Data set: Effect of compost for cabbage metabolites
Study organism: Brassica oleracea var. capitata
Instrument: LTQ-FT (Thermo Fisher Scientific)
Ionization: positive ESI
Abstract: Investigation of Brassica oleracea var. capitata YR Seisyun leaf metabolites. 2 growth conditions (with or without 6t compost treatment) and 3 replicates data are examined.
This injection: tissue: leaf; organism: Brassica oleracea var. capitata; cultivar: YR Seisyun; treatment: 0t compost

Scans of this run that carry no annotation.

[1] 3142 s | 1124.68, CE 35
x: [994.59, 995.71, 1065.67, 1066.61, 1105.64, 1106.66]
intensity: [8, 8, 100, 98, 22, 27]

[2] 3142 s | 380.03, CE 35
x: [311.97]
intensity: [100]

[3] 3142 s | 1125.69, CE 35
x: [995.62, 996.67, 1066.57, 1067.65, 1106.64, 1107.65]
intensity: [4, 4, 100, 70, 22, 18]

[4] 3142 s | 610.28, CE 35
x: [195.10, 236.28, 365.23, 368.13, 397.24, 398.24, 436.15, 448.19, 449.24, 549.30, 577.27, 578.38]
intensity: [15, 8, 11, 10, 100, 26, 14, 99, 22, 6, 22, 8]

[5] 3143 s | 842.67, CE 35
x: [662.62, 680.42, 824.64]
intensity: [12, 100, 7]

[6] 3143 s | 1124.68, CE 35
x: [994.54, 995.67, 1038.61, 1065.68, 1066.62, 1095.66, 1096.73, 1105.68, 1106.66]
intensity: [9, 6, 5, 100, 98, 5, 4, 23, 23]

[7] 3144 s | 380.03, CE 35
x: [311.95]
intensity: [100]

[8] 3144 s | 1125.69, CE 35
x: [995.62, 996.64, 1039.66, 1065.74, 1066.66, 1067.60, 1106.66, 1107.68]
intensity: [5, 6, 4, 5, 58, 100, 13, 26]

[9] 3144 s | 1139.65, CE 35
x: [1081.60, 1121.58]
intensity: [100, 41]

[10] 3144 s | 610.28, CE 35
x: [195.10, 236.15, 365.27, 366.28, 368.18, 397.27, 398.31, 436.18, 448.22, 449.32, 549.34, 577.32, 578.36]
intensity: [14, 7, 10, 6, 10, 90, 25, 13, 100, 26, 14, 23, 8]

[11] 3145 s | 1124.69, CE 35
x: [994.62, 995.62, 1065.63, 1066.63, 1105.63, 1106.59]
intensity: [7, 7, 93, 100, 21, 26]

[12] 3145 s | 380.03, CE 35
x: [311.91]
intensity: [100]

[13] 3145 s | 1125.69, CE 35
x: [995.62, 996.63, 1039.63, 1065.97, 1066.68, 1067.64, 1096.67, 1106.62, 1107.67]
intensity: [7, 6, 5, 16, 100, 94, 5, 26, 28]

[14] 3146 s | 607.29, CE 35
x: [395.26, 547.34, 548.34, 575.26]
intensity: [4, 100, 18, 6]

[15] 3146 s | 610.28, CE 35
x: [195.05, 236.09, 365.24, 366.31, 368.21, 397.23, 398.27, 436.11, 448.19, 449.30, 549.31, 577.29, 578.26, 592.20]
intensity: [12, 7, 9, 6, 10, 91, 27, 15, 100, 23, 21, 23, 9, 4]

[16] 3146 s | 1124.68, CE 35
x: [994.55, 995.68, 1037.68, 1065.64, 1066.64, 1105.68, 1106.70]
intensity: [7, 7, 4, 100, 94, 21, 24]

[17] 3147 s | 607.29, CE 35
x: [547.34, 548.31, 575.30]
intensity: [100, 21, 7]

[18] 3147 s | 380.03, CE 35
x: [311.98]
intensity: [100]

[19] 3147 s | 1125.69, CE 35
x: [995.63, 996.64, 1066.57, 1067.64, 1106.65, 1107.67]
intensity: [6, 5, 100, 61, 23, 17]

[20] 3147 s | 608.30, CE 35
x: [547.32, 548.33, 575.26]
intensity: [100, 46, 6]

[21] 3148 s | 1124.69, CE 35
x: [994.60, 995.60, 1065.71, 1066.62, 1105.68, 1106.65]
intensity: [6, 6, 85, 100, 21, 24]

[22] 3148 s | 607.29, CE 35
x: [547.26, 548.34, 575.29]
intensity: [100, 17, 6]

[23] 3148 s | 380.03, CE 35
x: [311.90]
intensity: [100]

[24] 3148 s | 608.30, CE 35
x: [547.31, 548.32, 575.28]
intensity: [100, 43, 7]

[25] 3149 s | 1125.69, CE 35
x: [995.69, 996.66, 1065.94, 1066.66, 1067.65, 1106.61, 1107.68]
intensity: [6, 6, 12, 78, 100, 21, 27]

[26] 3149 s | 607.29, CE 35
x: [547.33, 548.30, 575.32]
intensity: [100, 19, 6]

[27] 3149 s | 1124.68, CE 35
x: [994.59, 995.66, 1065.69, 1066.63, 1105.71, 1106.64]
intensity: [8, 6, 100, 83, 22, 20]

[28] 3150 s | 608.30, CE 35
x: [547.32, 548.34, 575.28]
intensity: [100, 52, 6]

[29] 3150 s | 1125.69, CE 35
x: [995.61, 996.59, 1066.58, 1067.63, 1096.71, 1106.66, 1107.67]
intensity: [7, 4, 100, 63, 4, 22, 17]

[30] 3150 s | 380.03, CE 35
x: [311.93]
intensity: [100]
